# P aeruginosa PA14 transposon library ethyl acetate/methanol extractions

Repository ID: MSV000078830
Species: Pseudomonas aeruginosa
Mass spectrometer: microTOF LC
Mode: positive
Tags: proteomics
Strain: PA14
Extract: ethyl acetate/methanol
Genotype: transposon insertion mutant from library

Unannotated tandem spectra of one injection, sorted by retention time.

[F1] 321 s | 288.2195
strong (>30%): 146.064 175.066 186.060 188.075 286.184
medium (5-30%): 147.072 172.078 174.065 176.073 177.072 185.083 189.085 203.096 216.106

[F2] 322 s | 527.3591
strong (>30%): 211.132 357.195 381.262 382.271
medium (5-30%): 81.073 181.090 187.060 229.160 286.147 304.172 358.197 399.264 423.253 425.223

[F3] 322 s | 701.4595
strong (>30%): 211.135 315.109 357.184 409.295 555.362
medium (5-30%): 169.054 240.167 333.118 410.299 411.310 503.257 504.246 531.274 660.795

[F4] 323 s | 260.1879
strong (>30%): 159.072 175.067 186.055
medium (5-30%): 133.045 135.082 146.063 147.074 162.061 174.059 188.078 190.094 258.163

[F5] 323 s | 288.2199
strong (>30%): 146.062 175.067 176.070 186.061 188.072 286.187
medium (5-30%): 174.057 185.083 187.066 189.080 201.092 202.096 272.197 285.179

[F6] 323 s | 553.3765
strong (>30%): 211.133 357.198 407.288
medium (5-30%): 182.146 212.142 215.096 230.120 270.182 358.207 379.180 408.279 409.285 550.476 551.360

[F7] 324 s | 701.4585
strong (>30%): 315.111 409.296
medium (5-30%): 211.135 239.168 316.114 333.119 357.187 410.301 503.247 504.257 531.277 555.353 556.356
weak (<5%): 532.294

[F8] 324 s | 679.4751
strong (>30%): 153.132 163.153 171.143 181.163 199.175
medium (5-30%): 111.122 135.120 154.136 182.167 200.181 217.185 239.096 257.109 275.119

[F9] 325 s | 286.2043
strong (>30%): 146.067 175.066 186.059
medium (5-30%): 120.036 159.072 173.083 174.057 183.068 184.079 187.057 188.075 201.079 202.089 214.088

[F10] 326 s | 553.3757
strong (>30%): 211.134 357.184 407.282 409.299
medium (5-30%): 170.052 229.086 239.160 331.703 359.195 383.201 384.213 408.282 424.473 472.401

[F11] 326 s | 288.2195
strong (>30%): 175.065 186.059 189.075 286.183
medium (5-30%): 107.081 147.068 159.062 160.086 169.089 174.062 176.075 187.060 188.084 202.093

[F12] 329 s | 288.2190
strong (>30%): 175.063 186.058 286.185
medium (5-30%): 140.952 146.100 147.079 159.073 176.089 187.094 188.065 198.101 213.108 214.189 258.153

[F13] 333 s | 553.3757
strong (>30%): 211.135 357.195 358.201 407.284 408.292 409.295
medium (5-30%): 169.042 181.159 187.059 188.061 193.794 395.301 465.735 491.348

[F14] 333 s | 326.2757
strong (>30%): 97.108 159.072 172.079 184.084 185.087
medium (5-30%): 149.026 173.075 175.068 191.053 203.060 221.102 242.088 255.091 324.244

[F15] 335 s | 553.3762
strong (>30%): 211.134 357.195 407.278
medium (5-30%): 95.987 169.052 187.059 212.139 237.148 239.181 358.199 359.197 385.233 408.285 409.294

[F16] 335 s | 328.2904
strong (>30%): 159.068 172.082 326.253
medium (5-30%): 85.035 113.005 147.026 169.015 184.079 185.005 185.085 186.099 202.117 209.090 212.106

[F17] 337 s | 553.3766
strong (>30%): 211.135 357.195 407.278 409.299
medium (5-30%): 169.051 187.061 212.140 237.155 239.166 253.147 358.195 385.209 408.286 410.292

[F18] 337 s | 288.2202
strong (>30%): 175.070 186.058 188.073 286.186
medium (5-30%): 143.072 146.066 147.068 155.070 159.072 172.078 176.069 201.094 214.106 216.135

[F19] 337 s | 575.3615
strong (>30%): 379.173
medium (5-30%): 104.994 199.173 233.116 234.121 241.123 275.129 279.055 326.905 380.178 407.199 408.214 409.971

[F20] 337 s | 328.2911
strong (>30%): 144.050 168.088 172.081 173.055 184.078 185.087 186.089 198.104 227.065 326.254
medium (5-30%): 146.042 159.064 183.068 297.132

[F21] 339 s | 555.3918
strong (>30%): 211.137 237.151 239.167 357.197 407.282 409.295 553.339
medium (5-30%): 169.049 187.062 358.200 383.209 385.222 408.282 410.297

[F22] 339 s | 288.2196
strong (>30%): 175.067 186.058 286.182
medium (5-30%): 134.062 144.042 146.068 147.079 172.086 174.059 184.831 188.072 198.095 203.087 260.207

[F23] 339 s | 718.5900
strong (>30%): 577.522
medium (5-30%): 120.091 211.141 233.112 265.259 266.277 282.282 315.112 343.237 358.339 423.305 578.523 580.531 715.431

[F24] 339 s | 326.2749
strong (>30%): 159.072 184.082 185.086
medium (5-30%): 83.088 139.007 158.069 172.081 173.016 173.086 186.229 198.095 200.109 214.124 291.151

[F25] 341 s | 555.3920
strong (>30%): 211.132 357.196 409.295
medium (5-30%): 169.054 212.142 239.165 358.195 385.227 386.226 399.213 407.282 410.300 467.428 553.342

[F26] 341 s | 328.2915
strong (>30%): 159.073 172.080 185.093 326.253
medium (5-30%): 131.053 146.030 158.096 160.079 174.091 184.080 186.099 214.134 291.162 326.379

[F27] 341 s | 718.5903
strong (>30%): 577.517
medium (5-30%): 109.102 165.167 197.055 209.191 216.060 239.238 240.236 313.277 314.282 315.118 333.122 518.240 578.523

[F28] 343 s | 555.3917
strong (>30%): 211.135 357.193 385.226 409.298
medium (5-30%): 169.053 187.074 212.140 239.169 358.197 386.236 400.988 410.308 411.329 553.356

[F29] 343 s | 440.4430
strong (>30%): 283.269 340.334
medium (5-30%): 211.152 284.268 285.288 301.323 341.328 384.416 437.250

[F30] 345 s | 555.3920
strong (>30%): 211.136 239.169 357.194 409.299
medium (5-30%): 109.110 169.051 213.753 358.202 359.203 385.220 410.295 411.301 553.340
weak (<5%): 288.192

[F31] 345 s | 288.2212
strong (>30%): 130.078 146.065 174.061 175.067 176.074 179.115 186.060 187.065 188.075 200.097 228.138 240.179 248.147 286.191

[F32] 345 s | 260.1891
strong (>30%): 147.073 175.068 188.082
medium (5-30%): 146.054 159.065 160.072 174.092 183.078 186.065 187.093 189.077 214.135

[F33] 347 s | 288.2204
strong (>30%): 175.068 186.065 286.191
medium (5-30%): 130.070 147.072 159.073 160.078 176.073 179.106 185.084 187.066 188.073 189.087 200.114

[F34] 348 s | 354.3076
strong (>30%): 159.068 172.079 173.084 299.235 300.206 352.270
medium (5-30%): 160.079 182.104 238.118 242.158

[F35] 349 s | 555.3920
strong (>30%): 211.136 357.194 409.298
medium (5-30%): 239.169 240.171 358.200 385.226 410.299
weak (<5%): 169.051 187.064 212.136 359.205 386.220 411.315

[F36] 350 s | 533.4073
strong (>30%): 135.121 153.132 163.153 171.141 181.162 199.175
medium (5-30%): 83.088 95.089 97.068 111.088 125.103 154.131 172.144 182.167

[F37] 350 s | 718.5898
strong (>30%): 577.524 578.525
medium (5-30%): 95.090 107.095 111.123 165.168 240.237 266.247 283.288 313.275 415.254 496.278 576.494 579.513

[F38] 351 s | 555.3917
strong (>30%): 211.134 357.194 409.295
medium (5-30%): 147.080 169.040 187.065 189.059 212.134 222.031 239.167 358.195 385.217 410.301
weak (<5%): 329.121

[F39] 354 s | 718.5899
strong (>30%): 577.524 578.524
medium (5-30%): 83.088 95.090 121.104 123.121 239.236 247.252 265.294 308.298 313.265 575.505 576.495 579.524

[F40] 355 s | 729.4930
strong (>30%): 315.107 437.328
medium (5-30%): 239.167 316.111 333.123 334.122 355.376 385.221 395.324 438.327 531.275 583.396 598.466 710.727

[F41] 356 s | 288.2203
strong (>30%): 146.060 175.064 186.057 188.075 189.084 286.185
medium (5-30%): 147.060 159.068 160.078 172.086 187.058 214.108 230.129 265.705

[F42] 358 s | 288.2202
strong (>30%): 175.062 176.070 186.058 189.082 286.183
medium (5-30%): 160.030 162.060 173.074 174.065 187.056 188.075 200.073 203.068 228.112

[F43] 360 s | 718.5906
strong (>30%): 577.521 578.523
medium (5-30%): 83.088 121.106 135.119 227.948 239.236 247.241 265.257 282.279 339.289 575.515 576.507 579.532

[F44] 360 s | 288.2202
strong (>30%): 175.066 186.059 188.070 286.187
medium (5-30%): 144.049 147.070 162.055 176.064 187.060 198.085 202.088 209.089 222.116 286.352

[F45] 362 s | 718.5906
strong (>30%): 577.518 578.529
medium (5-30%): 111.122 123.121 135.119 149.135 239.247 265.255 282.269 314.284 339.277 575.501 576.513 579.532

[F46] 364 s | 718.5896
strong (>30%): 577.521
medium (5-30%): 237.232 239.250 247.248 265.257 266.262 282.293 311.272 555.137 575.502 576.503 578.528 579.151 579.531

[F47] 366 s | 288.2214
strong (>30%): 159.073 175.067 186.061 188.076 286.187
medium (5-30%): 146.062 147.070 158.054 160.088 174.083 177.073 198.096 199.102 246.182

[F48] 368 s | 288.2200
strong (>30%): 147.070 175.068 176.074 186.059 286.187
medium (5-30%): 162.062 174.066 177.090 184.076 188.077 191.090 198.090 202.092 226.135

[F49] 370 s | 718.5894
strong (>30%): 575.510 577.525 578.528
medium (5-30%): 95.089 109.109 123.121 237.231 247.253 265.257 292.928 308.300 341.305 576.508 579.530

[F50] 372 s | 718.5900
strong (>30%): 575.509 577.522
medium (5-30%): 163.150 265.255 280.260 282.286 286.181 308.300 374.741 398.323 530.708 576.519 578.518 579.520

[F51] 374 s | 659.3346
strong (>30%): 181.030 249.957 272.209 275.193 283.278 371.159 393.100 543.130

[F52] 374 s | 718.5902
strong (>30%): 575.509 577.523
medium (5-30%): 95.090 239.243 265.261 282.281 322.303 341.305 576.519 578.530 579.536 580.519 659.278 660.297

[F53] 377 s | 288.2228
strong (>30%): 147.081 159.078 173.118 175.072 177.065 184.080 186.062 188.077 228.144 231.167 260.199 272.217 286.191
medium (5-30%): 242.130

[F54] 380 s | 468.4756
strong (>30%): 311.302 368.359
medium (5-30%): 102.095 146.146 189.076 268.278 312.298 328.320 369.362 370.359
weak (<5%): 85.070 285.275 311.778 313.283

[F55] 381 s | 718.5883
strong (>30%): 575.509 576.502 577.522 578.518
medium (5-30%): 81.073 95.090 97.114 127.157 237.229 239.232 247.252 265.256 282.279 684.017

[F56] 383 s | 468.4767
strong (>30%): 311.299 368.354
medium (5-30%): 81.073 84.085 86.078 102.095 128.100 184.170 310.697 312.300 328.328 369.360 373.801 394.394

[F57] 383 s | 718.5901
strong (>30%): 575.510 577.521
medium (5-30%): 95.089 109.102 121.109 239.242 247.241 265.258 311.269 313.273 569.403 576.511 578.529 579.527

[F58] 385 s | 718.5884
strong (>30%): 575.500 577.520 578.519
medium (5-30%): 84.091 135.119 265.259 280.263 282.281 309.306 321.280 576.512 577.263
weak (<5%): 96.099 137.137

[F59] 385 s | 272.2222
strong (>30%): 159.070 160.078 172.081 184.084 185.086 270.188
medium (5-30%): 130.069 168.071 183.076 186.098 188.077 199.100 232.893

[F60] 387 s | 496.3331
strong (>30%): 242.157

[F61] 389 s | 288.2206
strong (>30%): 175.066 186.063 286.184
medium (5-30%): 144.049 160.078 161.056 172.074 184.095 187.056 188.072 189.076 200.079 202.080 215.095

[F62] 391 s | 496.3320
strong (>30%): 256.957 277.173 339.117 396.390 400.296 494.752

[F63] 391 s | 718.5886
strong (>30%): 575.508 577.519 578.525
medium (5-30%): 95.087 121.106 237.230 265.256 280.260 282.285 308.307 313.288 339.295 576.503 579.525

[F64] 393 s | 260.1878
strong (>30%): 175.069 258.158
medium (5-30%): 119.082 146.060 147.073 159.090 172.079 176.065 186.057 188.075 189.077 232.127 244.166

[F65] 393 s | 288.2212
strong (>30%): 146.062 175.073 176.070 186.062 286.187
medium (5-30%): 132.053 144.066 158.054 160.064 187.067 189.083 198.096 200.075 202.081

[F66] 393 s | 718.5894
strong (>30%): 575.511 577.524 578.528
medium (5-30%): 109.106 165.168 226.985 237.224 280.273 308.303 313.279 339.284 576.505 579.542 633.109

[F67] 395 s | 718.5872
strong (>30%): 575.506 577.522
medium (5-30%): 93.075 219.211 226.950 237.224 265.254 282.298 308.297 311.262 407.138 576.511 578.526 579.521

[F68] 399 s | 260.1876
strong (>30%): 146.060 175.068
medium (5-30%): 147.070 159.072 172.077 176.074 186.096 188.079 189.079 200.073 202.088

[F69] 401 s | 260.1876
strong (>30%): 147.070 175.067
medium (5-30%): 118.067 130.069 133.067 146.065 176.072 186.063 188.069 189.075 199.100 202.088 244.174

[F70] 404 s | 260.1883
strong (>30%): 146.060 175.064
medium (5-30%): 107.074 147.081 158.068 159.064 160.070 162.063 163.060 184.078 186.085 187.056 188.070 189.102

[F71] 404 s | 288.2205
strong (>30%): 175.071 186.058 188.076 286.188
medium (5-30%): 118.067 132.047 147.064 158.060 162.057 163.060 174.059 189.084 200.100 202.092

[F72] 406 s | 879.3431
strong (>30%): 471.110 473.106
medium (5-30%): 116.057 172.118 472.111 474.106
weak (<5%): 286.038 475.105

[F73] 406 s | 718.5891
strong (>30%): 577.523
medium (5-30%): 123.121 172.111 187.955 239.242 247.241 282.282 308.299 339.284 564.032 575.504 576.500 578.522 661.728

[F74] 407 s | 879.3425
strong (>30%): 172.119 471.107 473.105
medium (5-30%): 116.058 286.042 472.110 474.107
weak (<5%): 173.123 268.029 288.042 475.103

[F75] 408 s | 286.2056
strong (>30%): 159.072 175.067 186.057
medium (5-30%): 146.065 160.070 172.086 176.072 185.091 187.058 188.069 189.075 198.094 230.119 270.202

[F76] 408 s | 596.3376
strong (>30%): 122.006 122.062 211.066 228.103 255.233 270.181 272.207 321.166 328.184 422.400 435.296 441.214 497.277 583.498

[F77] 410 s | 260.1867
strong (>30%): 146.065 147.072 175.067 176.068 188.070
medium (5-30%): 105.072 146.184 158.052 159.072 186.059 187.065 214.133 242.156 258.175

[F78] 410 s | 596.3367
strong (>30%): 229.153 257.212 260.165 275.117 283.179 288.200 309.122 314.216 316.239 425.353 441.212 498.272 546.697 594.574

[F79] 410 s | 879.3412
strong (>30%): 172.119 471.107 473.103
medium (5-30%): 116.056 173.121 286.036 472.106 474.112
weak (<5%): 117.054 135.008 288.043 395.160 475.101 550.086

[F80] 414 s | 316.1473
strong (>30%): 260.063 314.219
medium (5-30%): 104.062 126.017 146.065 147.077 154.021 176.073 233.040 262.055 293.735 296.330 300.083 300.230

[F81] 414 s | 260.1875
strong (>30%): 175.067
medium (5-30%): 104.056 146.063 147.069 159.069 160.079 162.061 174.057 176.069 177.081 186.069 187.070 189.076 190.085

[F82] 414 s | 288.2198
strong (>30%): 175.066 186.062 286.185
medium (5-30%): 134.062 146.064 147.074 159.068 172.070 174.059 176.069 188.075 200.092 202.102 226.125

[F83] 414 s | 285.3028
strong (>30%): 175.068 186.060 188.074
medium (5-30%): 146.053 172.078 174.082 176.077 186.151 187.072 202.093 203.096 212.105 214.106 241.137

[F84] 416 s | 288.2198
strong (>30%): 146.061 175.066 186.060 286.185
medium (5-30%): 131.074 159.070 162.056 174.056 176.072 187.064 188.073 190.084 227.121 273.185

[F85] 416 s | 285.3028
strong (>30%): 175.072 186.057 188.073
medium (5-30%): 144.087 146.060 147.069 159.076 160.078 184.077 187.056 189.084 196.080 198.094 199.100

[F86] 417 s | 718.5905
strong (>30%): 577.517 578.522
medium (5-30%): 69.071 110.109 151.157 239.245 265.254 280.268 282.280 314.280 339.291 575.506 576.487 651.046

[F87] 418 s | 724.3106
strong (>30%): 683.228 684.230 685.229
medium (5-30%): 359.049 667.195 686.223
weak (<5%): 226.947 279.115 333.036 381.070 401.074 668.202 669.192 721.360

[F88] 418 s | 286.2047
strong (>30%): 147.070 175.065 186.058 187.059 188.078
medium (5-30%): 105.071 133.051 146.059 159.075 198.095 200.081 201.080 203.094 240.145

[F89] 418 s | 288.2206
strong (>30%): 175.068 186.057 188.072 286.181
medium (5-30%): 132.053 146.059 147.071 159.071 160.077 170.067 200.076 201.082 212.103 213.107

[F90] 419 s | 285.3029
strong (>30%): 112.111 146.067 174.055 175.068 184.083 186.060 188.080 198.093 214.085
medium (5-30%): 130.076 161.079 188.829 200.078 201.078

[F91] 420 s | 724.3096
strong (>30%): 683.230
medium (5-30%): 667.203 684.234 685.233 686.228
weak (<5%): 279.119 333.037 359.040 399.081 415.118 433.129 669.204 721.356 722.354
